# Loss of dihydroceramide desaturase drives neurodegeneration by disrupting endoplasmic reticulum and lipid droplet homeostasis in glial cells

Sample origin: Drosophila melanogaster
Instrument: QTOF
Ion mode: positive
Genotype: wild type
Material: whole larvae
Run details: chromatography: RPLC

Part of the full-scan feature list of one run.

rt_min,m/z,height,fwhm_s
15.19,509.420,7.5e3,6
15.19,538.447,2.6e3,6
15.19,447.346,2.5e3,44
15.19,1419.940,2.1e3,5
15.19,123.083,1.7e3,3
15.20,727.506,1.4e3,13
15.20,1039.815,4.5e3,5
15.20,596.524,2.4e3,7
15.20,209.191,1.8e3,6
15.20,800.444,1.5e3,13
15.21,610.542,7.3e3,6
15.22,610.574,7.2e3,14
15.22,1406.020,1.7e3,6
15.22,1571.010,1.6e3,5
15.23,774.528,2.5e3,6
15.23,1549.029,2.3e3,6
15.23,543.402,1.8e3,6
15.23,948.653,1.5e3,7
15.23,773.518,1.5e3,6
15.24,776.596,5.4e3,9
15.24,52.005,1.5e3,19
15.25,123.089,1.4e3,8
15.25,962.669,3.5e3,6
15.25,899.502,3.2e3,6
15.25,520.434,1.4e3,20
15.26,488.431,5.9e3,5
15.26,905.511,4.5e3,7
15.26,640.587,2.0e3,16
15.26,864.550,1.7e3,5
15.27,770.568,2.8e3,6
15.27,966.528,1.8e3,8
15.27,271.227,1.4e3,7
15.27,760.030,1.3e3,4
15.28,453.394,2.4e3,5
15.28,537.356,1.6e3,7
15.28,506.416,1.4e3,6
15.29,509.360,2.5e3,4
15.30,836.496,1.4e3,10
15.31,1492.033,1.7e3,4
15.32,791.545,4.8e3,5
15.32,864.513,2.7e3,5
15.32,992.540,2.3e3,4
15.33,889.527,5.4e3,6
15.33,1470.051,2.5e3,6
15.34,940.525,4.5e3,6
15.34,793.560,2.6e3,5
15.34,912.674,1.4e3,9
15.34,781.054,1.3e3,5
15.35,1538.113,2.4e3,6
15.35,1182.324,1.5e3,4
15.35,888.510,1.5e3,6
15.35,1564.129,6.8e3,5
15.35,866.521,1.5e3,8
15.35,902.517,1.5e3,7
15.35,1002.496,1.4e3,6
15.36,980.515,2.8e3,6
15.36,1195.331,2.4e3,4
15.36,684.457,2.0e3,6
15.36,1586.108,1.8e3,4
15.36,924.501,1.7e3,6
15.37,874.544,1.8e3,6
15.37,186.222,1.5e3,24
15.37,577.398,1.3e3,6
15.38,911.671,2.4e3,7
15.38,903.522,1.4e3,6
15.38,850.543,1.3e3,7
15.39,599.389,4.6e3,6
15.40,582.509,3.4e3,6
15.40,830.492,2.8e3,6
15.40,824.483,1.4e3,6
15.40,209.190,4.7e3,6
15.40,570.455,3.4e3,6
15.41,596.524,3.9e3,6
15.41,425.363,3.9e3,34
15.41,191.180,2.4e3,6
15.41,301.238,2.1e3,6
15.41,690.539,1.7e3,5
15.41,887.648,1.6e3,6
15.41,593.373,1.4e3,5
15.42,538.447,4.1e3,6
15.42,791.481,1.8e3,6
15.43,676.491,4.9e3,8
15.43,543.402,3.1e3,6
15.43,100.076,1.9e3,32
15.44,848.636,2.2e3,7
15.44,1500.030,1.8e3,5
15.44,834.619,1.4e3,7
15.44,355.284,1.8e3,8
15.46,1496.065,5.2e3,7
15.46,1458.050,1.9e3,6
15.46,149.024,1.9e3,44
15.46,1461.008,1.6e3,5
15.46,785.477,1.5e3,4
15.47,801.611,8.4e3,7
15.47,788.600,2.3e3,6
15.48,647.511,1.3e3,9
15.49,397.346,5.0e3,4
15.49,1450.488,2.0e3,4
15.49,397.348,5.0e3,5
15.49,1471.969,3.2e3,5
